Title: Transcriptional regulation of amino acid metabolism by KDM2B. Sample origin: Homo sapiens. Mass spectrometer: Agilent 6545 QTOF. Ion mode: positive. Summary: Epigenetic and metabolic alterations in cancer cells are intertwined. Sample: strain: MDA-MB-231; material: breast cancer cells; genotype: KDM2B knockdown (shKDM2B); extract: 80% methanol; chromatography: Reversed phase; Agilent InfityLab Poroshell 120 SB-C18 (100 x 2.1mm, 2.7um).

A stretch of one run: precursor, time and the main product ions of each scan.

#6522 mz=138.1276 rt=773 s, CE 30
strong (>30%): 138.1279
medium (5-30%): 52.0503 53.3999 54.5258 72.9638 82.6540 120.5668 121.7520

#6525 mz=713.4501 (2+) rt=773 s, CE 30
strong (>30%): 158.1188
medium (5-30%): 113.0602 116.1076 159.1213 398.2533
weak (<5%): 114.0922 127.0758 146.4531 171.1025 272.6512 332.0516 368.4868 380.2465 393.8799 416.2621 417.3273 441.2839 446.2758 447.2789 457.5642 499.7237 543.1317 665.4202 839.0993 1053.3888

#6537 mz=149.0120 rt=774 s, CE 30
strong (>30%): 84.9606
medium (5-30%): 77.9519

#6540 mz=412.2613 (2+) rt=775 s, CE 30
strong (>30%): 83.0502 144.1013
medium (5-30%): 102.0551 115.0763
weak (<5%): 58.0659 74.0607 84.0818 87.0450 99.0807 113.0602 127.0758 142.1236 145.1059 193.1237 380.2465 398.2533 446.2758

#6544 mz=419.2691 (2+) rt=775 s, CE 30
strong (>30%): 83.0501 158.1188
medium (5-30%): 71.0861 98.0973 115.0761 116.1075 149.0228
weak (<5%): 59.0501 72.0815 81.0705 84.0532 85.1016 89.0603 99.0814 113.0599 127.0755 142.1234 159.1212

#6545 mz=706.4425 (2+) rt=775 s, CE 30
strong (>30%): 158.1170
medium (5-30%): 98.0972 113.0602 116.1074 159.1213 398.2533
weak (<5%): 108.8004 127.0758 132.2646 165.4857 223.2879 376.8585 380.2465 400.4179 416.2621 446.2758 446.8755 488.2186 499.6707 915.7712 931.9095

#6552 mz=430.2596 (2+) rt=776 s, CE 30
strong (>30%): 83.0502 701.4161
medium (5-30%): 115.0762 158.1169 597.3798 598.3799 702.4208
weak (<5%): 84.0533 98.0974 99.0806 116.0709 127.0760 703.4136

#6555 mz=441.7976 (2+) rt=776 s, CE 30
strong (>30%): 83.0502 158.1172
medium (5-30%): 84.0533 98.0966 115.0763 116.1077 127.0757 159.1215
weak (<5%): 72.0816 81.0706 89.0605 99.0807 113.0602 142.1224

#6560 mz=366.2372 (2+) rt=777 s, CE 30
strong (>30%): 83.0502 158.1171
medium (5-30%): 98.0974 115.0762 116.1076 142.1222 159.1214
weak (<5%): 72.0816 84.0533 99.0806 113.0600 127.0756

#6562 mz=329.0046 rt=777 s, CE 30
strong (>30%): 98.9844
medium (5-30%): 69.9251 158.1171 174.9930
weak (<5%): 83.0502 97.0653 137.0963 176.9902 275.1664 298.1112 300.1475 316.1210

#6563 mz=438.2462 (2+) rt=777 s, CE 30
strong (>30%): 83.0502 116.1078 158.1169
medium (5-30%): 67.5210 71.1289 72.0817 81.0713 84.0534 85.1017 98.0975 99.0807 112.7904 113.0613 115.0764 123.0803 129.2695 140.1440 302.2994 314.0785 322.1333 358.3555 717.3967 718.3818 869.9884
weak (<5%): 71.6558 84.3723 97.0653 220.3303

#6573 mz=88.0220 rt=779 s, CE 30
strong (>30%): 70.0662
medium (5-30%): 56.0506 60.0817 69.0707 72.9987
weak (<5%): 61.0116 68.0504 71.0288

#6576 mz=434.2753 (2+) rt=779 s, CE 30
strong (>30%): 71.0862 83.0501 85.1017 149.0228 158.1168
medium (5-30%): 89.0603 98.0975 113.0602 115.0764 116.1076 127.0758 159.1213 446.2758
weak (<5%): 72.0817 84.0534 97.0653 105.4885 109.4111 117.0749 133.0864 142.1238 150.0272 150.3414 167.0350 248.6222 348.5810

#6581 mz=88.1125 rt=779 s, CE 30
strong (>30%): 70.0662
medium (5-30%): 56.0507 60.0817 69.0706 72.9987
weak (<5%): 68.0504 71.0692

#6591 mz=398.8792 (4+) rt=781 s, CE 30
strong (>30%): 140.1431
medium (5-30%): 141.1469 485.4576 545.4924 545.9882 601.5559 602.0540 602.5630 657.6100 658.1222 950.8376 1062.9543 1063.9740 1175.0747 1176.1069
weak (<5%): 123.0803 125.5343 139.0754 213.1794 448.0875 658.6188 671.1220 811.7097 924.8269 951.8395 1064.9622 1089.9844 1202.0835

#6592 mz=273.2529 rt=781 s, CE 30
strong (>30%): 69.0706 81.0707 83.0861 95.0862 97.1016 101.0602 107.0858 109.1013 111.0809 163.1483 173.1329 175.1489 181.1582 195.1349 221.1546
medium (5-30%): 79.0636 88.0770

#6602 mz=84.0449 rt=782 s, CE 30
strong (>30%): 84.0454
medium (5-30%): 55.0552 56.0506
weak (<5%): 53.0031 56.9659 68.0253

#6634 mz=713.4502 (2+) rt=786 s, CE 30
strong (>30%): 158.1171
medium (5-30%): 113.0603 116.1077
weak (<5%): 100.0759 115.0752 127.0758 142.1222 159.1214 398.2533 446.2773

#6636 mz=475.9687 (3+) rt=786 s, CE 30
strong (>30%): 158.1169
medium (5-30%): 113.0602 116.0709 159.1213 194.0818 206.0816
weak (<5%): 115.0752 123.0816 125.0965 127.0758 133.0864 142.1238 176.1291 302.1947 446.2847

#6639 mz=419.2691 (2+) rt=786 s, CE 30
strong (>30%): 71.0862 83.0502 85.1017 149.0231 158.1171
medium (5-30%): 98.0974 113.0601 115.0763 116.1076 127.0756 159.1213 376.2565
weak (<5%): 59.0501 72.0817 81.0706 84.0533 89.0604 99.0806 142.1224 167.0349

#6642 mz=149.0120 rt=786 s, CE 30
strong (>30%): 84.9603
medium (5-30%): 69.4177 75.5170 78.1468 97.1661 101.4312

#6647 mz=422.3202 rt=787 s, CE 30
strong (>30%): 376.2623 377.2612
weak (<5%): 378.2641

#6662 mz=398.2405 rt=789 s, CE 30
strong (>30%): 398.2456
weak (<5%): 58.0659 140.1438 380.2734

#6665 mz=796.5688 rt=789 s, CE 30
strong (>30%): 376.2623
medium (5-30%): 377.2612
weak (<5%): 421.3180

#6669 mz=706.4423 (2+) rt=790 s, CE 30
strong (>30%): 158.1172
medium (5-30%): 98.0965 113.0601 116.1076 159.1212 446.2776
weak (<5%): 97.7345 115.0752 127.0758 142.1222 398.2533 591.3858 603.3775

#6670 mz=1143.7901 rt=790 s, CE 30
strong (>30%): 376.2624
medium (5-30%): 377.2612

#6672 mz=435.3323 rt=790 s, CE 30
strong (>30%): 60.0817
medium (5-30%): 376.2611
weak (<5%): 377.2586

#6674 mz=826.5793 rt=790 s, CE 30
strong (>30%): 376.2624
medium (5-30%): 377.2614
weak (<5%): 74.0971

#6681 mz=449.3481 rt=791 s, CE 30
strong (>30%): 74.0976
medium (5-30%): 376.2609
weak (<5%): 75.1003

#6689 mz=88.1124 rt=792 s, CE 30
strong (>30%): 70.0662
medium (5-30%): 56.0506 72.9987
weak (<5%): 60.0817 68.0503 69.0706 69.8879 71.0692

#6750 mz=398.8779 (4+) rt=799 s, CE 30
strong (>30%): 140.1430
medium (5-30%): 141.1469 447.7548 545.4924 601.5512 602.0515 602.5630 614.5656 657.6229 658.1221 950.8351 1062.9476 1063.9740 1175.0747 1176.1068
weak (<5%): 111.0443 112.4865 129.0536 160.9202 371.0426 485.4576 486.1279 545.9882 583.1523 951.8395 1035.9680 1089.9844 1202.0835

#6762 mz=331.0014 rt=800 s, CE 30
strong (>30%): 98.9845
medium (5-30%): 176.9896
weak (<5%): 58.0660 88.0763 140.1440 174.9928 203.1071

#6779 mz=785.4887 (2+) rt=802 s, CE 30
strong (>30%): 158.1176
medium (5-30%): 113.0601 116.0713 159.1213 398.2526
weak (<5%): 127.0758 129.1023 380.2465 416.2701 555.3638

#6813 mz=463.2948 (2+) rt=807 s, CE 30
strong (>30%): 83.0502 89.0604
medium (5-30%): 69.9412 71.0862 84.0534 88.0762 115.0764 116.1077 127.0756 142.1224 158.1171 246.1713
weak (<5%): 85.0288 97.0653 98.0966 99.0807 101.0602 123.0803 139.0754 149.0231 185.3029 237.0687 247.1748 376.2625 383.0894 527.7285 745.6506

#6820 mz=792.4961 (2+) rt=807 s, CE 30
strong (>30%): 158.1177
medium (5-30%): 116.1073 398.2533
weak (<5%): 113.0601 129.1023 140.1440 159.1213 380.2394 399.2502 416.2620 555.3638 642.6748 1287.4949

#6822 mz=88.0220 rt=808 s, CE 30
strong (>30%): 70.0661
medium (5-30%): 56.0505 69.0706 72.9987
weak (<5%): 60.0818

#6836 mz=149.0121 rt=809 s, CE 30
strong (>30%): 71.5438 84.9604
medium (5-30%): 50.3806 55.5065 87.0296 111.8264 139.2966

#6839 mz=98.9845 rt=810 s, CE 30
strong (>30%): 98.9845
weak (<5%): 55.0551 70.0662 71.0499 72.0103 80.9745 83.0861

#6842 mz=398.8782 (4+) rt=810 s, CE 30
strong (>30%): 140.1429
medium (5-30%): 123.0803 141.1469 282.2441 545.4924 601.5465 602.0583 657.6100 950.8376 1062.9552 1063.9740 1175.0747 1176.1069 1202.0835
weak (<5%): 116.5886 118.9768 126.1005 141.4799 230.4328 233.0189 546.0002 658.1222 923.8407 951.8674 984.7843 1064.9622 1313.5150 1359.8097

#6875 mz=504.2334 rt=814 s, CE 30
strong (>30%): 206.0814
medium (5-30%): 59.0501 148.0393 207.0847
weak (<5%): 123.0816 134.0969 160.0756

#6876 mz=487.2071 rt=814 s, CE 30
strong (>30%): 206.0818
medium (5-30%): 59.0503 134.0969 148.0394 207.0842
weak (<5%): 160.0756

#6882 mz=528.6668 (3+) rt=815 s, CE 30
strong (>30%): 158.1177
medium (5-30%): 113.0596 116.0704 159.1220
weak (<5%): 127.0744 398.2533 416.2620 446.2758 555.3637 573.3798 603.3915 665.4365

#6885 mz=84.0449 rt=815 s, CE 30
strong (>30%): 84.0454
medium (5-30%): 55.0552 56.0506
weak (<5%): 54.0411 56.9655 71.0692 71.9530

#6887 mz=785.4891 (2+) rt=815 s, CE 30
strong (>30%): 158.1171
medium (5-30%): 116.1068 159.1213 398.2580 446.2706 591.3805
weak (<5%): 113.0605 127.0757 380.2418 416.2660 603.3915

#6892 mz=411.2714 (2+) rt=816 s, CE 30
strong (>30%): 83.0502 158.1171
medium (5-30%): 98.0974 115.0763 116.1076
weak (<5%): 59.0503 72.0816 81.0705 84.0533 87.0447 113.0599 126.1285 127.0756 159.1213 400.2702

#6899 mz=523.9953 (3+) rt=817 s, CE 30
strong (>30%): 158.1175
medium (5-30%): 113.0590 116.1071 159.1223 398.2533 416.2620 591.3858
weak (<5%): 123.0803 127.0744 184.0721 380.2464 417.2707 434.2734 446.2758 506.9639 558.3674 573.3799 592.3965

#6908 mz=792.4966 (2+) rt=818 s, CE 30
strong (>30%): 158.1171
medium (5-30%): 116.1079 159.1213 398.2573
weak (<5%): 113.0604 127.0757 380.2434 416.2657 446.2716

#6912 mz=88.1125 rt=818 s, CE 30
strong (>30%): 70.0661
medium (5-30%): 56.0505 72.9987
weak (<5%): 60.0817 68.0503 69.0706 71.0692

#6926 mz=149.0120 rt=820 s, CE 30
strong (>30%): 84.9605
medium (5-30%): 55.9112 107.0648 121.0290 138.0190

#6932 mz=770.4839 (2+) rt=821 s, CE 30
strong (>30%): 158.1169
medium (5-30%): 116.1076 159.1213
weak (<5%): 113.0601 127.0758 398.2533 446.2758 591.3858

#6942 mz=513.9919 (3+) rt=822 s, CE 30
strong (>30%): 158.1171
medium (5-30%): 113.0601 116.1078 159.1213 591.3858
weak (<5%): 127.0758 142.1222 380.2465 416.2620 446.2758 977.2076 1296.7014 1375.8346 1426.0027
